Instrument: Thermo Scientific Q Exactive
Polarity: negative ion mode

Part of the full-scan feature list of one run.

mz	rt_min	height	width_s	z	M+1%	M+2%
215.104	5.68	3.8e4	2	-	-	-
152.035	5.68	3.8e4	6	-	-	-
327.181	5.68	3.7e4	4	-	-	-
229.108	5.68	3.7e4	6	-	-	-
572.859	5.68	3.7e4	5	-	-	-
511.276	5.68	3.7e4	3	-	-	-
447.260	5.68	3.7e4	5	-	-	-
331.140	5.68	3.5e4	3	-	-	-
489.270	5.68	3.4e4	5	-	-	-
242.176	5.68	3.4e4	6	-	-	-
152.072	5.68	3.3e4	5	-	-	-
121.066	5.68	3.3e4	3	-	-	-
503.286	5.68	3.3e4	4	-	-	-
149.055	5.68	3.3e4	6	-	-	-
459.327	5.69	3.0e5	5	1	39	-
97.066	5.69	2.0e5	5	-	-	-
105.955	5.69	1.9e5	6	-	-	-
99.045	5.69	1.9e5	5	-	-	-
168.067	5.69	1.7e5	3	-	-	-
379.197	5.69	1.7e5	3	-	-	-
205.989	5.69	1.6e5	5	-	-	-
259.118	5.69	1.6e5	4	-	-	-
88.040	5.69	1.6e5	7	-	-	-
421.244	5.69	1.5e5	3	-	-	-
305.161	5.69	1.5e5	4	-	-	-
113.025	5.69	1.3e5	10	-	-	-
437.239	5.69	1.3e5	5	-	-	-
275.065	5.69	1.2e5	3	-	-	-
317.160	5.69	1.2e5	5	-	-	-
109.041	5.69	1.1e5	9	-	-	-
391.197	5.69	1.1e5	3	-	-	-
123.056	5.69	1.0e5	7	-	-	-
275.150	5.69	1.0e5	3	-	-	-
361.187	5.69	9.7e4	3	-	-	-
293.176	5.69	9.5e4	9	-	-	-
299.150	5.69	9.0e4	5	-	-	-
215.092	5.69	8.7e4	6	-	-	-
95.050	5.69	8.0e4	6	-	-	-
477.270	5.69	8.0e4	4	-	-	-
403.234	5.69	7.9e4	5	-	-	-
346.260	5.69	7.6e4	8	-	-	-
405.213	5.69	7.3e4	3	-	-	-
357.192	5.69	7.2e4	5	-	-	-
301.166	5.69	7.1e4	4	-	-	-
319.176	5.69	6.9e4	3	-	-	-
187.097	5.69	6.6e4	7	-	-	-
137.036	5.69	6.6e4	8	-	-	-
217.108	5.69	6.4e4	3	-	-	-
479.286	5.69	6.4e4	3	-	-	-
373.187	5.69	6.2e4	7	-	-	-
461.275	5.69	6.2e4	5	-	-	-
335.171	5.69	6.1e4	7	-	-	-
139.076	5.69	6.1e4	5	-	-	-
361.223	5.69	6.1e4	4	-	-	-
345.192	5.69	6.0e4	5	-	-	-
233.103	5.69	5.9e4	3	-	-	-
435.260	5.69	5.9e4	3	-	-	-
106.041	5.69	5.7e4	9	-	-	-
289.129	5.69	5.7e4	4	-	-	-
329.161	5.69	5.7e4	3	-	-	-
177.092	5.69	5.6e4	3	-	-	-
203.092	5.69	5.5e4	6	-	-	-
231.087	5.69	5.5e4	6	-	-	-
551.307	5.69	5.4e4	2	-	-	-
291.145	5.69	5.3e4	5	-	-	-
71.013	5.69	5.3e4	4	-	-	-
387.202	5.69	5.3e4	5	-	-	-
195.102	5.69	5.2e4	5	-	-	-
463.254	5.69	5.2e4	4	-	-	-
389.218	5.69	5.1e4	4	-	-	-
359.171	5.69	5.1e4	3	-	-	-
167.071	5.69	5.0e4	6	-	-	-
401.218	5.69	4.9e4	4	-	-	-
303.181	5.69	4.8e4	4	-	-	-
253.086	5.69	4.7e4	9	-	-	-
201.124	5.69	4.6e4	2	-	-	-
136.052	5.69	4.6e4	7	-	-	-
403.264	5.69	4.5e4	6	-	-	-
507.281	5.69	4.4e4	2	-	-	-
123.045	5.69	4.4e4	5	-	-	-
245.103	5.69	4.3e4	5	-	-	-
287.150	5.69	4.2e4	8	-	-	-
185.093	5.69	4.1e4	5	-	-	-
283.155	5.69	4.1e4	4	-	-	-
417.249	5.69	4.0e4	3	-	-	-
235.181	5.69	3.9e4	4	-	-	-
379.234	5.69	3.9e4	2	-	-	-
109.030	5.69	3.9e4	10	-	-	-
225.113	5.69	3.7e4	5	-	-	-
312.172	5.69	3.6e4	5	-	-	-
535.290	5.69	3.5e4	5	-	-	-
245.139	5.69	3.5e4	4	-	-	-
549.327	5.69	3.4e4	3	-	-	-
345.155	5.69	3.4e4	3	-	-	-
201.113	5.69	3.4e4	5	-	-	-
285.182	5.69	3.4e4	5	-	-	-
473.275	5.69	3.3e4	3	-	-	-
271.119	5.69	3.3e4	4	-	-	-
343.176	5.69	3.3e4	5	-	-	-
257.139	5.69	3.2e4	6	-	-	-
215.051	5.70	1.0e5	6	-	-	-
72.009	5.70	9.1e4	6	-	-	-
148.906	5.70	8.6e4	3	-	-	-
124.007	5.70	6.1e4	9	-	-	-
144.045	5.70	5.5e4	8	-	-	-
105.038	5.70	5.2e4	7	-	-	-
165.040	5.70	5.2e4	6	-	-	-
125.061	5.70	5.0e4	8	-	-	-
161.082	5.70	4.8e4	8	-	-	-
232.975	5.70	4.6e4	5	-	-	-
204.968	5.70	3.5e4	7	-	-	-
195.077	5.70	3.4e4	7	-	-	-
474.883	5.70	3.3e4	7	-	-	-
211.134	5.70	3.2e4	6	-	-	-
224.165	5.71	1.1e5	9	-	-	-
93.035	5.71	6.1e4	8	-	-	-
213.150	5.71	5.1e4	5	-	-	-
129.092	5.71	4.7e4	9	-	-	-
124.040	5.71	4.1e4	6	-	-	-
137.072	5.71	3.6e4	8	-	-	-
146.025	5.71	3.3e4	8	-	-	-
281.108	5.72	2.9e5	3	1	12	-
88.004	5.72	7.1e4	6	-	-	-
118.092	5.72	4.8e4	6	-	-	-
110.025	5.72	4.7e4	6	-	-	-
181.917	5.72	4.7e4	5	-	-	-
158.910	5.72	4.3e4	3	-	-	-
110.036	5.72	3.7e4	9	-	-	-
162.019	5.72	3.5e4	3	-	-	-
168.030	5.72	3.4e4	6	-	-	-
121.072	5.72	3.2e4	6	-	-	-
219.002	5.73	1.9e5	5	-	-	-
135.045	5.73	1.5e5	8	-	-	-
174.992	5.73	1.4e5	7	-	-	-
179.918	5.73	9.0e4	5	-	-	-
314.946	5.73	9.0e4	7	-	-	-
112.041	5.73	7.8e4	10	-	-	-
215.837	5.73	7.0e4	3	-	-	-
297.153	5.73	6.4e4	7	-	-	-
96.970	5.73	6.4e4	6	-	-	-
251.097	5.73	5.7e4	3	-	-	-
114.936	5.74	3.7e5	6	-	-	-
171.958	5.74	3.1e5	3	-	-	-
94.981	5.74	2.7e5	7	-	-	-
162.940	5.74	2.5e5	3	-	-	-
134.866	5.74	2.2e5	2	-	-	-
180.923	5.74	2.2e5	2	-	-	-
138.020	5.74	2.0e5	9	-	-	-
104.021	5.74	2.0e5	4	-	-	-
117.019	5.74	1.9e5	5	-	-	-
186.104	5.74	1.8e5	7	-	-	-
145.050	5.74	1.7e5	6	-	-	-
116.935	5.74	1.6e5	6	-	-	-
158.939	5.74	1.6e5	4	-	-	-
155.874	5.74	1.5e5	2	-	-	-
173.956	5.74	1.5e5	4	-	-	-
126.056	5.74	1.5e5	7	-	-	-
157.123	5.74	1.1e5	10	-	-	-
116.929	5.74	1.1e5	4	-	-	-
156.912	5.74	1.1e5	4	-	-	-
195.051	5.74	9.9e4	5	-	-	-
116.035	5.74	9.2e4	7	-	-	-
236.971	5.74	8.9e4	10	-	-	-
172.958	5.74	8.6e4	5	-	-	-
95.025	5.74	8.2e4	10	-	-	-
165.038	5.74	8.1e4	4	-	-	-
96.960	5.74	7.8e4	9	-	-	-
82.041	5.74	7.3e4	8	-	-	-
135.971	5.74	6.4e4	5	-	-	-
82.030	5.74	5.9e4	6	-	-	-
376.906	5.74	4.7e4	5	-	-	-
278.929	5.74	4.7e4	5	-	-	-
102.056	5.74	3.9e4	3	-	-	-
119.976	5.75	1.8e5	5	-	-	-
84.028	5.75	8.6e4	7	-	-	-
376.963	5.75	6.5e4	2	-	-	-
99.047	5.75	5.9e4	10	-	-	-
83.001	5.75	3.9e4	5	-	-	-
297.243	5.75	3.9e4	8	-	-	-
74.024	5.76	2.8e5	6	-	-	-
418.974	5.76	2.7e5	2	-	-	-
190.015	5.76	2.2e5	2	-	-	-
157.087	5.76	1.9e5	11	-	-	-
363.202	5.76	1.7e5	3	-	-	-
333.155	5.76	1.1e5	2	-	-	-
159.066	5.76	1.0e5	7	-	-	-
325.184	5.76	1.0e5	9	-	-	-
120.017	5.76	9.8e4	3	-	-	-
217.108	5.76	8.1e4	2	-	-	-
245.043	5.76	7.5e4	7	-	-	-
185.076	5.76	4.9e4	7	-	-	-
109.066	5.76	4.1e4	7	-	-	-
396.983	5.76	3.5e4	3	-	-	-
265.075	5.77	1.9e5	2	-	-	-
122.024	5.77	7.9e4	10	-	-	-
307.998	5.78	2.1e5	3	-	-	-
895.017	5.78	2.0e5	2	-	-	-
137.991	5.78	1.8e5	2	-	-	-
627.018	5.78	1.2e5	3	-	-	-
197.043	5.78	9.9e4	4	-	-	-
813.014	5.79	3.7e5	3	-	-	-
780.001	5.79	1.2e5	2	-	-	-
575.996	5.79	7.7e4	3	-	-	-
141.285	5.79	7.6e4	3	-	-	-
346.019	5.80	3.2e5	3	-	-	-
210.000	5.80	2.2e5	11	-	-	-
203.032	5.81	3.3e5	7	-	-	-
141.967	5.81	2.7e5	4	-	-	-
444.984	5.81	2.7e5	2	-	-	-
891.526	5.81	2.6e5	6	-	-	-
768.522	5.81	2.5e5	3	-	-	-
171.027	5.81	7.9e4	4	-	-	-
619.019	5.81	3.1e5	2	-	-	-
468.709	5.81	2.7e5	4	-	-	-
550.624	5.81	2.0e5	3	-	-	-
757.543	5.81	9.2e4	7	-	-	-
577.549	5.81	8.2e4	12	-	-	-
85.595	5.82	8.4e4	7	-	-	-
674.538	5.83	3.1e5	7	-	-	-
728.022	5.83	2.0e5	2	-	-	-
715.648	5.83	1.2e5	6	-	-	-
141.124	5.84	2.6e5	8	-	-	-
633.543	5.84	2.4e5	8	-	-	-
140.008	5.84	1.2e5	3	-	-	-
364.979	5.84	1.0e5	3	-	-	-
80.925	5.84	6.3e4	4	-	-	-
72.072	5.84	5.8e4	6	-	-	-
850.524	5.85	3.6e5	6	-	-	-
932.527	5.85	2.0e5	6	-	-	-
714.423	5.85	1.5e5	6	-	-	-
691.187	5.86	2.0e5	11	-	-	-
472.036	5.87	3.6e5	10	-	-	-
897.498	5.87	3.0e5	15	-	-	-
141.178	5.87	2.6e5	7	-	-	-
198.975	5.87	2.3e5	15	-	-	-
632.522	5.87	2.2e5	8	-	-	-
470.357	5.87	7.8e4	6	-	-	-
97.026	5.87	6.6e4	9	-	-	-
280.978	5.88	3.4e5	11	-	-	-
362.982	5.88	3.4e5	14	-	-	-
921.549	5.88	2.0e5	4	-	-	-
223.915	5.88	7.9e4	15	-	-	-
224.130	5.88	7.3e4	11	-	-	-
973.026	5.89	3.0e5	7	-	-	-
328.984	5.89	9.4e4	4	-	-	-
197.043	5.89	9.1e4	13	-	-	-
800.049	5.89	8.9e4	7	-	-	-
727.520	5.90	3.7e5	8	-	-	-
962.550	5.90	2.0e5	5	-	-	-
305.100	5.90	7.5e4	6	-	-	-
365.032	5.91	2.4e5	11	-	-	-
469.360	5.91	2.0e5	3	-	-	-
140.009	5.91	1.5e5	6	-	-	-
264.016	5.91	8.7e4	4	-	-	-
851.024	5.91	8.6e4	7	-	-	-
140.749	5.91	7.3e4	12	-	-	-
157.012	5.92	1.6e5	6	-	-	-
768.522	5.93	3.5e5	6	2	47	-
686.519	5.93	2.6e5	3	-	-	-
510.025	5.93	1.8e5	4	-	-	-
364.979	5.93	1.6e5	3	-	-	-
74.024	5.93	1.4e5	3	-	-	-
141.285	5.93	7.6e4	6	-	-	-
82.002	5.93	7.4e4	13	-	-	-
591.024	5.94	2.9e5	10	-	-	-
82.003	5.94	2.5e5	4	-	-	-
447.034	5.94	1.8e5	2	-	-	-
526.987	5.94	1.3e5	11	-	-	-
553.011	5.95	1.8e5	3	-	-	-
604.014	5.95	2.3e5	8	-	-	-
692.072	5.95	2.0e5	4	-	-	-
973.528	5.95	1.4e5	4	-	-	-
774.075	5.95	1.2e5	12	-	-	-
862.503	5.95	7.3e4	8	-	-	-
610.069	5.96	2.5e5	9	-	-	-
780.000	5.96	2.3e5	11	-	-	-
657.999	5.96	2.2e5	8	-	-	-
468.707	5.97	2.2e5	7	-	-	-
113.993	5.97	1.2e5	7	-	-	-
862.002	5.98	2.3e5	3	-	-	-
986.010	5.98	1.8e5	4	-	-	-
627.018	5.98	1.2e5	13	-	-	-
124.002	5.99	2.9e5	18	-	-	-
130.060	5.99	1.9e5	9	-	-	-
550.620	5.99	1.7e5	3	-	-	-
635.015	5.99	1.3e5	10	-	-	-
305.855	5.99	6.1e4	7	-	-	-
305.100	5.99	4.1e4	3	-	-	-
74.024	6.00	3.5e5	6	-	-	-
389.291	6.00	3.5e5	93	1	35	-
201.057	6.00	2.6e5	16	-	-	-
822.005	6.00	2.2e5	6	-	-	-
697.998	6.01	2.4e5	6	-	-	-
545.015	6.01	2.3e5	7	-	-	-
533.992	6.01	1.6e5	4	-	-	-
82.003	6.01	1.5e5	6	-	-	-
122.022	6.01	1.2e5	7	-	-	-
698.498	6.01	9.7e4	7	-	-	-
774.075	6.01	5.1e4	2	-	-	-
463.012	6.02	2.6e5	14	-	-	-
657.497	6.02	1.3e5	4	-	-	-
668.976	6.02	9.3e4	5	-	-	-
615.995	6.03	2.5e5	6	-	-	-
137.991	6.03	2.2e5	8	-	-	-
417.322	6.03	1.9e5	4	-	-	-
171.027	6.03	1.2e5	13	-	-	-
750.980	6.03	9.2e4	6	-	-	-
709.022	6.03	3.6e4	5	-	-	-
119.054	6.04	1.4e5	10	-	-	-
283.060	6.04	1.2e5	3	-	-	-
594.989	6.04	5.0e4	6	-	-	-
117.019	6.05	7.7e4	3	-	-	-
141.285	6.05	6.4e4	9	-	-	-
381.009	6.06	3.7e5	19	-	-	-
142.075	6.06	3.3e5	5	-	-	-
141.044	6.06	2.9e5	17	-	-	-
283.028	6.06	2.5e5	18	-	-	-
352.213	6.06	1.5e5	9	-	-	-
791.981	6.06	1.0e5	7	-	-	-
141.051	6.06	9.6e4	7	-	-	-
199.009	6.06	9.1e4	6	-	-	-
180.038	6.06	8.7e4	8	-	-	-
914.984	6.06	7.6e4	4	-	-	-
832.982	6.06	4.7e4	6	-	-	-
529.069	6.06	4.0e4	3	-	-	-
223.053	6.06	3.6e4	3	-	-	-
245.043	6.07	3.7e5	8	-	-	-
85.999	6.07	2.8e5	5	-	-	-
305.076	6.07	3.2e4	5	-	-	-
730.048	6.08	7.5e4	3	-	-	-
307.998	6.09	2.8e5	8	-	-	-
328.984	6.09	2.0e5	17	-	-	-
264.016	6.09	1.3e5	3	-	-	-
293.176	6.09	1.0e5	11	-	-	-
627.975	6.09	9.6e4	5	-	-	-
142.996	6.09	8.3e4	17	-	-	-
137.028	6.09	5.2e4	7	-	-	-
459.327	6.10	2.8e5	12	1	32	-
238.031	6.10	1.6e5	9	-	-	-
82.003	6.10	1.2e5	5	-	-	-
137.061	6.10	1.1e5	7	-	-	-
321.192	6.10	6.5e4	5	-	-	-
140.803	6.10	4.3e4	6	-	-	-
322.000	6.10	3.3e4	5	-	-	-
566.043	6.11	1.5e5	4	-	-	-
495.281	6.11	1.1e5	6	-	-	-
361.187	6.11	9.3e4	7	-	-	-
163.024	6.11	6.5e4	10	-	-	-
131.091	6.11	6.4e4	7	-	-	-
535.311	6.11	6.4e4	5	-	-	-
139.039	6.11	6.3e4	5	-	-	-
135.045	6.11	6.1e4	4	-	-	-
114.020	6.11	3.5e4	5	-	-	-
87.009	6.11	2.4e5	7	-	-	-
141.042	6.11	2.1e5	3	-	-	-
120.017	6.11	1.2e5	8	-	-	-
648.046	6.11	1.1e5	6	-	-	-
137.036	6.11	6.6e4	7	-	-	-
347.103	6.11	6.4e4	7	-	-	-
139.077	6.11	5.5e4	3	-	-	-
300.009	6.11	5.2e4	13	-	-	-
484.040	6.12	2.8e5	5	-	-	-
265.075	6.12	2.7e5	8	-	-	-
246.981	6.12	1.8e5	85	-	-	-
168.066	6.12	1.2e5	6	-	-	-
519.347	6.12	1.2e5	5	-	-	-
477.270	6.12	1.1e5	5	-	-	-
453.234	6.12	8.7e4	3	-	-	-
554.006	6.12	8.7e4	2	-	-	-
762.960	6.12	8.2e4	5	-	-	-
532.982	6.12	7.9e4	8	-	-	-
345.192	6.12	7.3e4	7	-	-	-
194.988	6.12	7.2e4	6	-	-	-
614.985	6.12	7.1e4	6	-	-	-
239.060	6.12	6.9e4	9	-	-	-
696.989	6.12	6.8e4	8	-	-	-
379.234	6.12	6.7e4	6	-	-	-
275.150	6.12	6.6e4	6	-	-	-
156.912	6.12	6.2e4	9	-	-	-
403.197	6.12	5.5e4	3	-	-	-
395.228	6.12	5.2e4	5	-	-	-
489.270	6.12	4.9e4	4	-	-	-
283.155	6.12	4.8e4	3	-	-	-
491.286	6.12	4.6e4	7	-	-	-
320.034	6.13	3.3e5	10	-	-	-
363.202	6.13	2.0e5	7	1	24	-
99.045	6.13	1.8e5	8	-	-	-
472.003	6.13	1.7e5	7	-	-	-
305.160	6.13	1.6e5	8	-	-	-
391.071	6.13	1.5e5	4	-	-	-
375.202	6.13	1.4e5	6	-	-	-
421.244	6.13	1.4e5	6	-	-	-
473.074	6.13	1.1e5	4	-	-	-
321.155	6.13	1.0e5	7	-	-	-
403.233	6.13	9.8e4	5	-	-	-
419.229	6.13	9.6e4	6	-	-	-
393.213	6.13	8.8e4	5	-	-	-
461.275	6.13	8.6e4	6	-	-	-
347.171	6.13	8.5e4	7	-	-	-
357.192	6.13	7.6e4	5	-	-	-
